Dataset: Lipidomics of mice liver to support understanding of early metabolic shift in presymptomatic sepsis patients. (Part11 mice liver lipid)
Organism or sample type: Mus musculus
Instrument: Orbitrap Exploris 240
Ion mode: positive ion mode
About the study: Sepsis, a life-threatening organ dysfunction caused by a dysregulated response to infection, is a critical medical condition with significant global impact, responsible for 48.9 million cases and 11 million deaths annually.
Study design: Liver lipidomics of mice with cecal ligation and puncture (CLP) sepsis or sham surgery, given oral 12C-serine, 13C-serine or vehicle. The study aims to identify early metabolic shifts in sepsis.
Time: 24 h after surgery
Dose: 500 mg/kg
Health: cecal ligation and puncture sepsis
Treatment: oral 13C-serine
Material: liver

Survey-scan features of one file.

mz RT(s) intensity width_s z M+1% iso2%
759.142 807 2.5e5 5 - - -
1300.461 807 2.1e5 5 - - -
891.831 807 1.9e5 6 2 77 -
1032.568 807 1.7e5 5 - - -
902.005 807 1.7e5 5 - - -
1212.646 807 1.2e5 3 - - -
1078.600 808 3.3e5 6 - - -
1078.400 808 3.3e5 5 - - -
1066.792 808 3.2e5 6 - - -
1055.384 808 3.1e5 5 - - -
1031.966 808 3.0e5 5 - - -
1090.008 808 2.5e5 4 - - -
901.838 808 2.2e5 5 - - -
767.430 808 2.1e5 4 - - -
1079.002 808 2.0e5 5 - - -
1044.176 808 2.0e5 3 - - -
750.707 808 1.9e5 6 - - -
1358.504 808 1.9e5 4 - - -
1066.591 808 1.8e5 5 - - -
1078.198 808 1.8e5 3 - - -
767.003 808 1.5e5 3 - - -
759.899 808 1.2e5 8 - - -
767.289 808 2.9e5 5 - - -
1078.801 808 2.8e5 4 - - -
921.018 808 2.6e5 4 - - -
783.731 808 2.5e5 4 - - -
1090.408 808 2.3e5 5 - - -
775.294 808 2.0e5 4 - - -
1343.493 808 1.8e5 5 2 114 -
572.437 808 1.7e5 10 - - -
787.604 808 1.5e5 12 - - -
1067.392 808 1.5e5 6 - - -
464.374 808 1.4e5 9 - - -
774.636 809 3.4e5 7 1 50 -
1102.018 809 3.2e5 5 - - -
1101.615 809 3.0e5 5 - - -
911.345 809 2.9e5 3 3 89 -
1101.817 809 2.8e5 5 - - -
1055.584 809 2.8e5 5 - - -
1090.208 809 2.8e5 4 - - -
792.594 809 2.5e5 5 - - -
1113.224 809 2.3e5 4 - - -
1358.251 809 2.2e5 3 - - -
1102.214 809 1.9e5 4 - - -
901.667 809 1.8e5 5 2 65 -
1387.523 809 1.6e5 4 - - -
1089.808 809 1.4e5 5 - - -
748.545 809 1.3e5 5 - - -
1101.418 809 1.3e5 3 - - -
1040.299 809 1.0e6 4 1 100 99
1012.268 809 7.3e5 4 1 90 87
786.307 809 5.2e5 3 1 69 43
368.425 809 3.6e5 27 - - -
1026.282 809 3.6e5 3 1 95 92
930.690 809 3.2e5 7 2 57 -
989.188 809 3.1e5 3 1 99 103
1113.424 809 2.9e5 3 - - -
1125.234 809 2.9e5 3 - - -
792.165 809 2.6e5 6 - - -
940.534 809 2.4e5 3 - - -
1124.830 809 2.4e5 4 - - -
784.016 809 2.2e5 3 - - -
580.567 809 2.0e5 4 - - -
783.872 809 2.0e5 5 - - -
1329.230 809 2.0e5 5 - - -
1113.825 809 1.8e5 5 - - -
602.548 809 1.7e5 3 - - -
808.892 809 1.6e5 5 - - -
784.160 809 1.6e5 5 - - -
1193.316 809 1.6e5 6 1 68 -
911.847 809 1.6e5 4 - - -
808.749 809 1.6e5 6 - - -
1387.273 809 1.5e5 3 - - -
1125.034 809 1.5e5 6 - - -
606.583 809 1.4e5 3 - - -
1125.433 809 1.4e5 3 - - -
930.526 809 1.3e5 5 3 171 -
792.452 809 1.3e5 5 - - -
686.202 809 1.3e5 10 - - -
628.565 809 1.2e5 3 - - -
1005.166 810 2.9e5 5 1 92 95
800.456 810 2.2e5 6 - - -
950.374 810 2.2e5 4 - - -
825.331 810 1.9e5 5 - - -
940.366 810 1.9e5 5 3 100 -
967.209 810 1.9e5 3 1 69 -
921.354 810 1.5e5 4 - - -
800.599 810 1.5e5 5 - - -
447.346 810 1.4e5 11 - - -
553.459 810 1.3e5 6 - - -
931.027 810 1.3e5 4 - - -
569.433 811 8.0e5 8 1 36 16
950.207 811 2.7e5 4 - - -
1136.641 811 2.7e5 5 - - -
220.935 811 1.9e5 10 - - -
1148.652 811 1.9e5 3 - - -
850.669 811 1.9e5 5 1 59 -
816.896 811 1.8e5 4 - - -
1416.547 811 1.5e5 3 - - -
1124.631 811 1.4e5 3 - - -
969.889 811 1.4e5 3 - - -
590.551 811 3.3e5 7 1 48 -
969.732 811 2.7e5 6 - - -
475.415 811 2.5e5 6 - - -
1171.667 811 2.4e5 3 - - -
1159.860 811 2.3e5 4 - - -
1171.468 811 2.2e5 4 - - -
645.486 811 2.1e5 3 - - -
806.606 811 2.1e5 5 - - -
1159.657 811 1.6e5 4 - - -
781.583 811 1.4e5 5 - - -
1160.059 811 1.2e5 3 - - -
629.512 812 6.3e5 4 1 36 -
624.557 812 5.7e5 4 1 36 -
824.652 812 5.5e5 5 1 56 -
576.535 812 5.2e5 8 1 56 -
952.300 812 4.0e5 3 1 86 69
959.714 812 2.7e5 3 - - -
833.623 812 2.5e5 4 - - -
979.228 812 2.5e5 5 - - -
978.760 812 2.5e5 12 - - -
981.334 812 2.3e5 3 1 58 -
817.192 812 1.7e5 3 - - -
1148.252 812 1.6e5 3 - - -
728.619 813 1.2e6 4 1 45 17
288.922 813 6.0e5 27 - - -
742.634 813 3.2e5 4 - - -
667.527 813 2.9e5 4 - - -
541.462 813 2.7e5 3 - - -
1206.291 813 2.1e5 3 - - -
1148.449 813 1.9e5 5 - - -
998.744 813 1.7e5 4 - - -
988.735 813 1.6e5 3 - - -
626.235 813 1.4e5 8 - - -
828.649 813 1.4e5 9 - - -
267.211 813 1.3e5 3 - - -
614.551 813 6.2e5 4 1 44 -
523.451 813 5.3e5 4 1 28 -
563.444 813 4.9e5 4 1 58 -
586.520 813 3.1e5 3 - - -
662.572 813 2.8e5 5 - - -
760.586 813 2.6e5 14 - - -
1206.094 813 1.8e5 3 - - -
579.417 813 1.7e5 3 - - -
600.535 813 1.7e5 3 - - -
683.501 813 1.7e5 3 - - -
528.411 813 1.6e5 12 - - -
1194.485 813 1.4e5 3 - - -
1020.843 813 1.3e5 6 - - -
989.070 813 1.3e5 3 - - -
1058.256 813 1.2e5 3 - - -
994.347 814 7.1e5 3 1 83 -
1007.344 814 3.9e5 3 - - -
712.585 814 3.9e5 4 - - -
338.342 814 3.6e5 23 1 31 -
746.560 814 2.4e5 5 - - -
992.813 814 1.9e5 10 - - -
753.062 814 1.8e5 5 - - -
892.543 814 1.6e5 8 - - -
388.254 814 1.6e5 10 - - -
226.952 814 1.4e5 8 - - -
716.521 814 1.3e5 5 - - -
1022.379 815 6.5e5 3 1 97 81
1217.901 815 2.2e5 3 - - -
983.257 815 9.0e5 3 - - -
982.258 815 8.8e5 3 - - -
701.409 815 6.2e5 9 - - -
1134.255 815 5.9e5 10 - - -
866.655 815 4.6e5 5 - - -
780.591 816 9.3e5 4 1 41 -
897.635 816 6.1e5 5 1 84 -
426.319 816 5.8e5 4 - - -
965.625 816 5.5e5 4 - - -
964.781 816 4.1e5 21 - - -
685.204 816 3.2e5 18 - - -
1195.223 816 2.6e5 9 - - -
537.535 816 2.3e5 20 - - -
836.168 817 1.3e6 3 - - -
1168.255 817 9.4e5 3 - - -
1167.256 817 6.5e5 4 - - -
1192.368 817 6.5e5 3 - - -
359.028 817 5.1e5 4 - - -
890.660 817 4.9e5 5 - - -
920.642 817 4.7e5 3 - - -
894.628 817 4.6e5 5 1 71 -
952.638 817 4.4e5 4 - - -
971.640 817 3.8e5 3 - - -
724.535 817 3.5e5 8 - - -
980.591 817 3.4e5 6 - - -
512.416 817 3.3e5 19 - - -
844.645 817 2.7e5 4 - - -
701.526 817 2.7e5 11 - - -
1169.258 817 1.1e6 4 1 67 -
1187.351 817 9.7e5 4 - - -
790.632 817 9.6e5 5 1 51 -
800.653 817 9.5e5 5 1 66 -
823.161 817 8.0e5 3 2 90 -
1173.338 817 4.9e5 4 - - -
893.624 817 4.7e5 5 - - -
839.630 817 4.1e5 7 - - -
